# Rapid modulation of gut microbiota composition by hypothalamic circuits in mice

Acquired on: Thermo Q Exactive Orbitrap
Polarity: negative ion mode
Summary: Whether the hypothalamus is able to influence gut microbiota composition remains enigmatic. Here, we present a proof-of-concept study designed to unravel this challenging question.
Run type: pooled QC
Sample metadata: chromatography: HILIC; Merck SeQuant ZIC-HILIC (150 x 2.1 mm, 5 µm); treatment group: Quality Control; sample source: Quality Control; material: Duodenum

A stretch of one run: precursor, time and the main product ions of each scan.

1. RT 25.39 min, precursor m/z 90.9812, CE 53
52.0708 | 72; 62.4502 | 75; 83.8713 | 82; 85.0390 | 100

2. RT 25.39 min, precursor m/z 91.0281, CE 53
58.3286 | 99; 61.6215 | 94; 74.8294 | 100

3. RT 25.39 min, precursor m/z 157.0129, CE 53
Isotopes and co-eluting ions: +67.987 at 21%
89.0253 | 100; 91.9907 | 60; 95.9474 | 40; 152.1192 | 42

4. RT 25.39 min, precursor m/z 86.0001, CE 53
56.1436 | 34; 86.0000 | 100

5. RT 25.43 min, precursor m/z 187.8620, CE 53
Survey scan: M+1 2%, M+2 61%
61.9883 | 100; 141.8695 | 67; 159.8800 | 44; 187.8619 | 7

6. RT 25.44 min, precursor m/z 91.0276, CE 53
59.8165 | 75; 61.5649 | 88; 61.8802 | 79; 65.8002 | 100; 78.6813 | 84; 86.3605 | 89

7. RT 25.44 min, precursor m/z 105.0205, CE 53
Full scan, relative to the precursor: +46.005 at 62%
59.0138 | 100; 59.0163 | 16; 66.0602 | 19; 70.9717 | 16

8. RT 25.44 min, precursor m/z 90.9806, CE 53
50.4413 | 72; 56.9795 | 75; 57.3422 | 73; 68.5967 | 92; 82.8644 | 100

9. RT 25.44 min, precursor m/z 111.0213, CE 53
61.8567 | 60; 65.1166 | 74; 71.9906 | 69; 73.6538 | 63; 78.9594 | 100; 111.0209 | 86

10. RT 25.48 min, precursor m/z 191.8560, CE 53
61.9883 | 100; 145.8638 | 54; 146.9679 | 4; 163.8740 | 42

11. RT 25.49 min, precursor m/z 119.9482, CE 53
61.9883 | 100; 85.8832 | 3; 91.9905 | 7

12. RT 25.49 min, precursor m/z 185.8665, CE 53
50.9483 | 5; 57.9756 | 9; 61.9883 | 100; 139.8743 | 68; 157.8849 | 46; 185.8653 | 7

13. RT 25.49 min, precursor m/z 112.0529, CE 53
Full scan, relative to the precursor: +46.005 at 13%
51.8023 | 8; 53.1165 | 9; 55.3949 | 10; 56.8307 | 9; 56.8596 | 9; 57.3178 | 10; 60.8852 | 9; 69.7157 | 11; 95.7814 | 12; 112.0530 | 100

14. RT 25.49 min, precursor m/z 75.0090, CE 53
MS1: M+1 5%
51.7869 | 12; 75.0090 | 100

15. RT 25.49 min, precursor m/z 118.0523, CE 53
54.5681 | 54; 61.5138 | 52; 69.8005 | 55; 72.0094 | 56; 74.7974 | 56; 80.7085 | 61; 91.9900 | 100; 101.7799 | 68; 105.7053 | 58; 111.5897 | 55; 114.5993 | 58; 115.3946 | 57

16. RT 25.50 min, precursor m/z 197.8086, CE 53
57.9613 | 6; 61.9884 | 100; 162.8405 | 24; 186.1279 | 8

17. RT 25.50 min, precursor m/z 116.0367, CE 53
59.9408 | 70; 86.0661 | 94; 88.5863 | 100; 105.1146 | 100

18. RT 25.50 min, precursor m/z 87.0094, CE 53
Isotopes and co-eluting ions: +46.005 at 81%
67.7647 | 77; 68.7532 | 90; 72.7695 | 100; 72.7738 | 80; 79.1384 | 79; 80.9471 | 91

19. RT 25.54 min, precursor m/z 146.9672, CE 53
61.9884 | 100

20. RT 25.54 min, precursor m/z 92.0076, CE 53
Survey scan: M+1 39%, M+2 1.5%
85.9678 | 100

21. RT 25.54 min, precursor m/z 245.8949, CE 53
61.9883 | 100

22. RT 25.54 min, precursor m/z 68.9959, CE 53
58.4581 | 75; 59.7534 | 100

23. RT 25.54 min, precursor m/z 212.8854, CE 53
61.0244 | 8; 61.9884 | 55; 63.9858 | 7; 91.9931 | 10; 120.9004 | 100; 184.9025 | 15

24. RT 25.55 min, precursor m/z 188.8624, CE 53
61.9883 | 100; 62.9854 | 10; 72.8864 | 9; 112.8517 | 9; 124.8926 | 32; 141.1767 | 10; 142.8700 | 38; 160.8811 | 16

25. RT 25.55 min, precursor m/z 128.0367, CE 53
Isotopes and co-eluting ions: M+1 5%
69.8004 | 35; 84.9437 | 100; 89.1909 | 28; 91.9929 | 34; 104.1845 | 34

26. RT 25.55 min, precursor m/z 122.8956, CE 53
86.3069 | 94; 122.8959 | 100

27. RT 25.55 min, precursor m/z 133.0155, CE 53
68.9960 | 100; 72.9939 | 21; 112.9864 | 41; 115.0048 | 29

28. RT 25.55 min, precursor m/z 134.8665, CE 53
65.0145 | 41; 66.0098 | 13; 89.0253 | 11; 92.0262 | 100; 134.8668 | 45

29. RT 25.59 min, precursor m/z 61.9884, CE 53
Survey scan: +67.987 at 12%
61.9884 | 100

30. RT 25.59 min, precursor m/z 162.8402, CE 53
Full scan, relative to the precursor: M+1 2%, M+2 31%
60.9036 | 2; 61.9884 | 17; 91.9912 | 5; 111.9533 | 3; 162.8406 | 100

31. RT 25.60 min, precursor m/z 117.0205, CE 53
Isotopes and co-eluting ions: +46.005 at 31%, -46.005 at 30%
58.9586 | 15; 73.0297 | 100; 91.9895 | 24; 99.9271 | 56; 117.0210 | 30

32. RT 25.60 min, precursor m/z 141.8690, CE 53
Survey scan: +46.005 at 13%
52.2433 | 72; 61.2464 | 80; 64.3717 | 77; 78.5821 | 79; 84.2668 | 81; 112.8279 | 87; 141.8699 | 100

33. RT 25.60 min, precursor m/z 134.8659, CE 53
65.0146 | 44; 66.0099 | 20; 66.9396 | 8; 75.9103 | 9; 89.0252 | 19; 92.0264 | 100; 134.8668 | 77

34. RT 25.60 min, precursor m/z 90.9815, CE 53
52.1776 | 74; 56.0083 | 89; 73.6622 | 88; 78.3501 | 88; 87.8957 | 100

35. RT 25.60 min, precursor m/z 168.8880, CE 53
61.9884 | 100; 80.9421 | 31; 91.9922 | 32; 104.0097 | 31; 122.8957 | 71

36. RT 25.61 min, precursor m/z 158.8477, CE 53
57.3167 | 42; 63.1344 | 42; 82.6824 | 45; 91.9925 | 83; 158.8481 | 100

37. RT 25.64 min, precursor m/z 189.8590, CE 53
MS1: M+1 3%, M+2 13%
61.9883 | 100; 143.8665 | 65; 161.8771 | 44; 189.8587 | 7

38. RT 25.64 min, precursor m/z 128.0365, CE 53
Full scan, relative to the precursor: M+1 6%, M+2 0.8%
51.1917 | 3; 59.3267 | 3; 74.6044 | 4; 128.0368 | 100

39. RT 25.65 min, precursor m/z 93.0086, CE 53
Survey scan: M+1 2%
52.6937 | 41; 56.1820 | 46; 65.5512 | 51; 87.9255 | 53; 93.0103 | 100

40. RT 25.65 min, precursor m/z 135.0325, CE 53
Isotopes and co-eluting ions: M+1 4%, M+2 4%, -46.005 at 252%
53.0631 | 5; 58.0333 | 4; 65.0145 | 38; 66.0098 | 16; 89.0250 | 15; 91.9922 | 10; 92.0263 | 100; 126.9288 | 5; 135.0327 | 58

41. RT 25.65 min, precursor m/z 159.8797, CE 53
61.9886 | 31; 125.0118 | 10; 141.8694 | 100; 159.8800 | 55

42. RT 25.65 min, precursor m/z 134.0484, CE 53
91.9885 | 22; 91.9936 | 22; 107.0376 | 50; 107.0657 | 16; 108.8899 | 15; 134.0488 | 100

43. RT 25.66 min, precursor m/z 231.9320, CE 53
55.9791 | 5; 58.9268 | 5; 61.9884 | 100; 100.0374 | 5

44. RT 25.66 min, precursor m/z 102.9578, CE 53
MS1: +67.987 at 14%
58.4568 | 86; 59.5701 | 100

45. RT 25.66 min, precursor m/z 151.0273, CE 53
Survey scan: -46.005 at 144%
53.3498 | 49; 56.6074 | 51; 71.2309 | 47; 71.4222 | 57; 88.6336 | 52; 91.9903 | 77; 100.3640 | 54; 124.7665 | 51; 151.0276 | 100

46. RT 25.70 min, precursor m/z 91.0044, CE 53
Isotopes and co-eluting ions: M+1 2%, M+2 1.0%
50.9778 | 75; 51.0806 | 75; 52.9409 | 65; 54.0182 | 79; 57.0267 | 97; 57.0454 | 94; 68.0392 | 84; 68.0640 | 100; 70.0953 | 85; 72.0721 | 97; 73.9228 | 94; 79.8687 | 89; 81.0988 | 81; 82.0340 | 98; 88.9066 | 87

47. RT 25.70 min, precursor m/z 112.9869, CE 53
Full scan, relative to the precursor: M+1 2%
68.9958 | 100; 112.9870 | 4

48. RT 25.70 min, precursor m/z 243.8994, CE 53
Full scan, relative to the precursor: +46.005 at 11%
55.3464 | 3; 61.9883 | 100; 91.9902 | 6

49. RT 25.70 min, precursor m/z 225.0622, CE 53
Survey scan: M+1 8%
61.9886 | 80; 79.0479 | 24; 87.9262 | 29; 89.0252 | 24; 91.9913 | 59; 104.9297 | 100

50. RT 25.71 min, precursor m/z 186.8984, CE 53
61.9884 | 100; 69.0483 | 4; 81.8671 | 4; 91.9888 | 5; 91.9932 | 7; 122.8957 | 40; 165.8109 | 4; 186.8993 | 12

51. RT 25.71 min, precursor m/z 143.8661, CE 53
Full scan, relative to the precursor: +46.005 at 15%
51.5417 | 81; 60.5000 | 79; 65.5806 | 81; 71.1973 | 73; 81.4233 | 87; 113.3143 | 98; 123.1280 | 100; 123.5474 | 96

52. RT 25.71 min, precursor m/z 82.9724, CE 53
56.3329 | 93; 60.0096 | 93; 62.0264 | 100

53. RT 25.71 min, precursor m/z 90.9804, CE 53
62.1117 | 100; 83.5111 | 96; 84.1182 | 98; 85.9547 | 99

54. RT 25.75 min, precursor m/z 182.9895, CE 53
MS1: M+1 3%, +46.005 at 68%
68.9959 | 100; 112.9872 | 25

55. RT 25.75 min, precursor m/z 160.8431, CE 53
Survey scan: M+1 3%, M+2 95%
59.7963 | 2; 62.1991 | 2; 91.4837 | 2; 123.6866 | 2; 156.6209 | 3; 160.8435 | 100

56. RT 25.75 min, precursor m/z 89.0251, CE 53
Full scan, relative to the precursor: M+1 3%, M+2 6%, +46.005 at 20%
54.0587 | 2; 67.9332 | 2; 71.0140 | 2; 89.0252 | 100

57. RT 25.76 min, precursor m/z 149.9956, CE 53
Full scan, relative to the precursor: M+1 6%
52.8706 | 90; 132.7723 | 83; 149.9970 | 100

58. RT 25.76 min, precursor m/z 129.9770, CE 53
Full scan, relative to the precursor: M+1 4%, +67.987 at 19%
61.9883 | 100; 79.2594 | 3; 85.1069 | 3

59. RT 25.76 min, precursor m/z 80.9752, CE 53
52.3130 | 79; 67.1890 | 100

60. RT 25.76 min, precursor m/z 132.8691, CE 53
68.9962 | 52; 71.0141 | 11; 102.8925 | 10; 121.1467 | 11; 132.8696 | 100

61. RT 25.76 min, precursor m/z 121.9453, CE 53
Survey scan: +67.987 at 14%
61.9883 | 100; 74.0838 | 6; 91.9891 | 11; 91.9944 | 9

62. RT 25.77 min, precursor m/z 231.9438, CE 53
51.9307 | 4; 61.9883 | 100; 83.9577 | 5; 91.9902 | 8; 99.9267 | 7; 153.9183 | 5; 156.9628 | 5; 203.8328 | 5

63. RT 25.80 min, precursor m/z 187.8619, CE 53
61.9883 | 100; 141.8694 | 66; 159.8801 | 42; 187.8622 | 7
